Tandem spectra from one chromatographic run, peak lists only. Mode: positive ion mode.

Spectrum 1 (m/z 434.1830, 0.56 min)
#m/z|Relative intensity
127.0824|3
146.0243|4
169.0995|3
173.0354|4
175.1216|4
184.1445|3
198.1608|3
204.1063|5
228.1749|5
231.1729|3
235.0573|3
240.1800|5
241.1712|3
251.1041|3
267.1866|4
271.0681|6
272.1382|5
275.0781|2
277.9437|3
286.0573|3
287.0449|4
296.9477|3
301.0709|5
305.1965|4
315.0505|3
316.9734|3
324.1616|2
334.2161|4
354.9193|5
358.1158|4
360.1136|3
392.1856|3
406.1344|4
416.1741|4
432.2302|3
434.1862|100

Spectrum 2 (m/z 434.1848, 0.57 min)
#m/z|Relative intensity
99.8632|3
103.1288|3
127.0844|4
140.1176|4
146.0764|4
169.0879|4
173.0735|4
182.1259|3
184.1433|6
186.1356|5
187.0716|4
188.0973|3
193.0432|3
201.0719|11
227.1962|4
257.1961|3
271.1228|4
272.1431|3
272.1729|3
299.0771|3
321.1299|3
323.1664|3
327.1699|4
333.1385|3
353.3200|3
354.0496|3
361.0687|4
373.9586|4
374.1696|7
375.1492|3
400.8722|3
406.0620|3
416.1837|5
417.1457|6
432.2043|7
434.1908|100

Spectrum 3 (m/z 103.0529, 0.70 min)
#m/z|Relative intensity
79.0153|6
103.0544|100

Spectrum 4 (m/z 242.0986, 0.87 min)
#m/z|Relative intensity
82.9452|5
82.9803|8
83.0588|6
120.0375|4
143.0470|7
143.0748|6
151.9823|7
160.1357|4
163.0271|7
167.0311|6
178.0840|8
181.0108|5
182.1234|9
191.9572|8
193.0716|7
194.9443|5
197.1246|6
200.0577|8
210.0759|7
215.9967|4
221.0975|10
223.0732|6
223.9019|7
225.1242|10
231.0529|7
242.0972|100

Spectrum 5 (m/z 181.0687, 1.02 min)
#m/z|Relative intensity
95.0453|7
121.0680|5
134.0109|8
138.0680|6
138.0913|22
141.9604|9
156.9758|5
159.9646|5
162.9757|6
166.0543|8
175.0288|7
181.0705|100

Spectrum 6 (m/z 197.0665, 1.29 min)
#m/z|Relative intensity
133.9699|6
134.0954|9
140.0470|26
148.0199|9
154.9976|9
174.9826|12
182.0435|22
190.1054|6
190.9612|8
197.0686|100

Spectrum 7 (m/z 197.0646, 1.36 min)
#m/z|Relative intensity
93.0638|3
102.9253|8
110.0595|5
111.0445|7
112.9802|5
118.0736|6
121.1001|7
125.1081|7
133.1018|8
136.0743|6
140.0449|6
152.9680|7
153.1011|5
158.0584|4
179.0885|5
179.1061|5
182.0466|11
197.0667|100

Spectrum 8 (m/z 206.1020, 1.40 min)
#m/z|Relative intensity
86.0941|2
117.0684|4
118.0658|6
130.0679|5
132.0774|2
142.0689|9
143.0734|14
144.0758|5
146.0597|19
147.0625|5
159.0967|5
160.0942|3
170.0573|9
188.0704|100
189.0746|9
190.0591|2

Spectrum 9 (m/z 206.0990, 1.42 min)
#m/z|Relative intensity
118.0644|11
121.0988|2
130.0415|3
130.0618|2
131.0629|2
143.0767|5
144.0470|3
144.0795|11
146.0587|30
147.0609|2
149.1184|2
149.1344|3
155.9671|4
159.0923|12
170.0586|3
177.1011|3
188.0252|6
188.0703|100
189.0708|10
190.0651|2

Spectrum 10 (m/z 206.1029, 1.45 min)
#m/z|Relative intensity
115.0536|2
118.0643|13
127.0456|2
130.0654|2
132.0797|3
143.0757|11
144.0792|10
145.0102|3
145.0855|3
146.0599|59
147.0644|4
155.0563|3
159.0903|7
163.0262|3
170.0590|4
181.0314|2
188.0706|100
189.0791|4
194.9899|3
195.0287|4

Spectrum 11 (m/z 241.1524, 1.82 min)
#m/z|Relative intensity
89.0585|100
90.0624|48
131.1239|9
133.0806|41
134.0882|44
135.0877|9
139.0535|7
151.0968|9
152.0679|9
177.1093|7
195.1227|6
196.1217|5
198.1069|5
198.9768|5
223.1638|7
225.1489|6
239.1445|8

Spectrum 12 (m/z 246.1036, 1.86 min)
#m/z|Relative intensity
102.0544|54
136.0733|62
155.1631|100
200.0104|59
229.0556|49
240.9108|54
246.1019|62

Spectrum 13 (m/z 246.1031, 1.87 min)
#m/z|Relative intensity
121.8959|22
131.0304|21
132.1067|25
165.0519|26
172.0409|14
175.0282|26
188.0679|15
198.0147|29
200.1648|26
203.8741|23
209.0841|21
210.0252|17
210.1316|23
228.1235|35
235.0804|54
244.1190|14
246.1029|100

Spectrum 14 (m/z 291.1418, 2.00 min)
#m/z|Relative intensity
84.0803|9
126.0636|5
174.0364|8
182.0675|7
219.0085|5
245.1247|7
251.1311|5
255.0149|7
259.1118|30
260.1028|5
274.9855|6
291.1380|100

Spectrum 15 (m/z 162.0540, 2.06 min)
#m/z|Relative intensity
114.9476|4
116.0486|9
116.9686|6
117.9780|5
127.1053|9
134.0569|7
137.9584|4
138.0704|13
144.0477|14
147.0135|9
162.0529|100

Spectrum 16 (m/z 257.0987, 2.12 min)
#m/z|Relative intensity
126.0648|1
127.0400|2
128.0397|2
133.0860|1
138.0779|2
140.0663|4
168.0178|2
170.1348|1
174.1094|3
185.9581|2
196.0934|2
197.0649|1
217.0375|1
220.9463|2
238.0442|2
238.1801|2
239.1505|3
241.1541|2
257.0995|100

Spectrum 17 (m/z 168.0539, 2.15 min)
#m/z|Relative intensity
84.9590|14
102.9685|8
126.0443|24
139.0520|33
144.9630|6
145.1529|4
146.0357|9
148.0574|13
151.0979|14
151.9967|6
156.9768|4
160.9892|4
166.0561|8
168.0544|100

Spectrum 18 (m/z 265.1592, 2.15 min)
#m/z|Relative intensity
84.0794|7
119.0712|8
120.0794|100
121.0813|7
121.1364|6
122.0725|8
123.0765|9
147.1076|8
172.9478|5
176.8930|7
190.9796|7
192.0932|10
204.1298|7
245.0554|8
256.0715|6

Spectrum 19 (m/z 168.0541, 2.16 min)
#m/z|Relative intensity
84.9578|11
89.0525|4
117.0248|5
126.0440|14
126.9472|2
127.9836|3
133.0191|3
139.0470|10
143.9948|8
145.0178|8
145.0479|4
146.0332|4
148.0568|9
149.0303|3
151.0921|4
163.0294|6
168.0532|100

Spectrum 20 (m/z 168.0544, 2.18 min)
#m/z|Relative intensity
84.9590|22
111.9944|3
125.9889|9
126.0452|6
126.0706|4
126.9839|5
135.0384|5
139.0529|16
145.0219|5
146.0383|6
150.0859|4
157.0653|4
159.0383|7
162.0060|12
163.0309|3
164.0556|5
165.0097|5
168.0540|100

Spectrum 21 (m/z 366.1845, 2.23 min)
#m/z|Relative intensity
120.0816|16
123.0430|7
131.0012|8
150.0854|9
158.0799|7
161.0152|7
182.0684|13
188.1393|9
204.0678|8
215.1263|11
219.1477|19
226.0839|6
237.0424|10
243.1113|7
247.1457|22
248.1500|13
267.1014|7
269.0450|7
270.0181|7
271.1228|10
286.1482|8
289.1115|8
298.9839|9
307.1529|8
319.0908|10
319.1647|9
321.1246|10
331.1543|7
341.2314|18
342.1619|13
346.1790|7
347.1665|100
348.1638|11
359.2438|8
364.2212|8
366.1825|40

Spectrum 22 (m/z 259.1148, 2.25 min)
#m/z|Relative intensity
123.0817|7
130.0857|8
131.0496|6
145.1297|8
165.1644|10
174.9055|8
179.1098|6
198.0411|6
213.1202|7
219.1050|9
228.8920|5
231.0313|6
235.0448|7
236.0258|7
254.8876|5
259.1142|100

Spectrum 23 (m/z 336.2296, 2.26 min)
#m/z|Relative intensity
86.0875|5
97.0648|8
116.0540|7
127.9467|8
133.0828|6
145.0940|5
166.0677|5
171.1088|5
175.1292|5
180.0762|6
187.1104|5
188.0714|7
190.0959|6
206.0571|5
206.1197|12
207.0142|5
209.1218|5
219.1609|10
230.0552|6
242.1163|7
246.1579|5
253.0638|6
267.1293|9
267.1616|4
280.1077|7
284.0616|5
291.1309|7
303.1394|100
304.1408|16
305.1377|6
312.9222|6
315.0111|9
319.2030|9
320.1974|5
334.3279|6
336.2273|51

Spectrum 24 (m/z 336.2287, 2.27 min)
#m/z|Relative intensity
81.0312|19
119.0490|12
120.0733|13
125.9620|14
127.1284|18
148.0684|20
149.0624|11
160.0544|13
178.0819|14
188.0719|15
192.1326|16
206.1147|41
208.1192|15
214.0379|14
219.1157|8
226.2745|10
232.1228|17
238.9732|11
245.1299|14
269.0468|18
290.1452|14
291.0595|12
294.1696|10
295.0788|11
295.1880|14
299.1320|9
303.1392|100
304.1458|13
315.0667|15
317.1214|10
319.2036|10
331.9250|13
334.1497|19
336.2254|83

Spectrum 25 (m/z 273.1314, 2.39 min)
#m/z|Relative intensity
76.0357|4
112.9200|6
126.9800|4
131.9966|5
139.1318|10
144.0751|7
160.0997|6
184.0436|8
199.0239|7
199.0621|9
208.1300|8
226.0183|4
229.1012|6
233.2001|9
249.0975|7
257.1021|8
264.1545|6
265.9650|8
266.9312|4
273.1308|100

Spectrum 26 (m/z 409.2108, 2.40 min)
#m/z|Relative intensity
109.0262|4
109.0464|5
134.0559|5
136.0723|5
139.0610|6
155.1234|5
162.0547|5
182.0831|8
184.0781|4
196.1391|5
212.1283|10
221.1308|4
229.1361|8
230.1397|5
247.0451|4
262.1640|6
277.0931|7
292.0143|7
304.1838|5
322.6507|5
323.2243|5
323.7187|6
339.2224|5
354.2100|4
361.1384|5
362.0655|8
365.1492|18
367.1765|5
370.1118|4
371.2208|16
374.0836|5
391.1977|26
392.1960|7
407.1840|31
407.2346|13
409.2060|100

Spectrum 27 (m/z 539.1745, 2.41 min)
#m/z|Relative intensity
167.0473|5
174.1275|5
185.9467|6
207.0923|5
213.1220|7
225.0877|5
231.1387|6
243.1183|7
249.0282|6
265.1024|5
283.1115|5
328.0754|5
348.1413|14
354.7927|5
361.1305|6
371.2166|5
387.2558|10
394.9374|5
415.0554|5
419.2228|24
420.2281|7
426.9971|6
427.2422|6
437.9944|6
439.2435|12
441.1246|8
473.6779|7
507.4986|5
509.0949|6
520.1508|6
521.2182|5
521.7006|8
532.3195|6
533.3591|5
537.2068|5
539.1751|100

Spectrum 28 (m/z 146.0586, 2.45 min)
#m/z|Relative intensity
80.0570|7
104.0061|5
122.0052|6
122.0194|7
123.0200|8
128.0496|19
146.0595|100

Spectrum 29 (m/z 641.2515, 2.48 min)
#m/z|Relative intensity
89.0580|15
133.0855|20
134.0879|2
156.0117|15
177.1121|10
221.1371|2
271.0298|16
283.1770|2
371.2271|100
372.2315|22
373.2317|3

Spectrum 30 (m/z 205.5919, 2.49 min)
#m/z|Relative intensity
82.0583|6
108.0441|5
124.9921|4
126.0432|17
133.0187|4
135.0508|5
135.1015|5
137.0125|4
139.0534|12
139.9465|5
144.9495|4
145.0172|17
146.0105|5
146.0599|4
148.0573|24
153.9506|5
161.0160|4
161.0665|79
162.0598|5
163.0046|5
163.0286|30
164.0325|5
171.9868|7
174.0725|4
179.0005|4
181.0374|13
183.0410|8
183.0793|100
184.0812|4
189.0482|9
189.9933|12
191.0309|6
195.0570|4
203.0191|4

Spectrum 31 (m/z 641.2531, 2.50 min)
#m/z|Relative intensity
89.0597|13
107.0685|2
131.0658|2
133.0837|18
152.0716|2
156.0109|11
177.1129|9
271.0337|12
275.1371|2
283.1743|3
299.1500|2
371.2283|100
372.2270|12
528.5530|2
638.2457|2
639.3224|2

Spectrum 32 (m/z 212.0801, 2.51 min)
#m/z|Relative intensity
84.9595|5
89.0596|5
100.9900|5
105.0635|3
109.9912|3
120.0532|3
142.9831|3
143.9935|5
146.0381|5
147.1151|3
148.1197|3
150.9474|5
155.0690|4
161.0640|8
163.0251|7
167.0366|5
168.0557|4
175.0777|5
176.0706|3
183.0785|26
184.0751|3
188.0508|4
188.9206|3
189.0457|3
193.1184|3
195.0982|2
195.1193|3
204.0830|4
207.0550|9
207.0905|5
212.0798|100

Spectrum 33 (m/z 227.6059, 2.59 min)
#m/z|Relative intensity
78.9701|4
101.0005|4
139.0522|8
145.0165|36
161.0646|55
163.0292|17
176.1543|4
181.0396|14
183.0796|54
189.0407|8
205.0912|100
207.0540|35
209.0558|6
210.1130|4
219.0885|5
225.8983|5
226.0608|4

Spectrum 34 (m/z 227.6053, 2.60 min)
#m/z|Relative intensity
77.0375|5
126.0422|6
130.0707|5
139.0480|18
145.0188|27
148.0599|13
161.0663|56
163.0314|19
181.0366|13
182.0816|7
183.0797|44
189.0457|23
190.0494|9
205.0056|6
205.0908|100
206.0914|12
207.0527|60
208.0588|10
213.0489|7

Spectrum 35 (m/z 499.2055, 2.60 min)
#m/z|Relative intensity
143.0071|3
163.0230|3
169.0083|4
169.0439|3
184.0034|3
187.0984|3
188.1057|3
189.0420|7
193.0995|3
207.0533|4
226.0775|3
233.0643|4
251.0751|13
277.0948|7
286.9509|3
299.1907|3
303.1061|3
316.0356|4
319.1652|5
321.1267|5
329.1231|3
352.0583|3
371.0542|3
399.1956|4
409.1753|9
410.1888|4
441.7133|3
451.1354|4
453.2006|100
454.0907|3
454.2040|24
478.9589|3
479.2497|13
480.1055|3
497.2577|36
499.1989|3

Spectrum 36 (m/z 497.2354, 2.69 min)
#m/z|Relative intensity
225.0905|2
466.2633|3
495.2410|96
495.2925|19
497.2361|100

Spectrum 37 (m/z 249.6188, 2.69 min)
#m/z|Relative intensity
89.0588|6
145.0206|15
161.0641|37
163.0280|35
174.0730|12
174.1461|5
181.0393|12
182.0689|8
183.0770|54
187.0401|5
189.0432|22
196.0865|13
205.0918|30
207.0518|36
209.0575|5
218.0998|10
225.0603|13
225.0895|11
227.1048|100
228.1095|7
230.1294|5
233.0661|29
234.0733|5

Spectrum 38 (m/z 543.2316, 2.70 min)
#m/z|Relative intensity
89.0569|3
121.1020|4
126.0921|4
154.9843|3
164.0302|3
189.0479|3
195.0299|4
207.0612|5
224.9742|3
225.0876|4
233.0657|13
249.1228|6
251.0799|17
277.0932|18
303.1092|6
308.0507|3
342.1263|3
353.9040|3
391.1673|3
426.4851|4
441.1223|4
453.2044|9
466.5335|3
481.1793|3
481.2559|4
482.2670|7
497.2252|100
498.2288|35
499.2256|10
502.0871|4
504.2871|3
507.2402|4
517.7297|3
523.2655|4
541.2837|28
543.2385|7

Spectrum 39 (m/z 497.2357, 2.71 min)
#m/z|Relative intensity
437.2355|5
495.2418|100
497.2368|47

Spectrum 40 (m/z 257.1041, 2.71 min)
#m/z|Relative intensity
89.0615|25
97.0615|27
122.0398|35
123.1159|27
129.0676|30
131.0390|39
139.0482|37
142.9812|28
144.9953|28
157.1267|33
161.0632|72
163.0243|25
164.1010|25
174.0722|82
174.9881|36
176.9846|35
177.0585|68
179.1068|25
179.2097|25
180.9883|34
183.0571|40
183.0769|74
185.1052|27
196.0856|25
205.0919|75
207.0503|54
208.0484|42
225.0608|35
227.1042|76
230.2399|32
233.1460|33
235.0803|32
239.1512|74
246.0777|30
251.0785|50
257.1034|100

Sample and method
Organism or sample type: Homo sapiens
MS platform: maXis
Study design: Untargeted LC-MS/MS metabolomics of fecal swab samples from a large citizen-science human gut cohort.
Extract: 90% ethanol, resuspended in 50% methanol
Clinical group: healthy
Material: feces
Dataset: AmericanGut3K dataset
MassIVE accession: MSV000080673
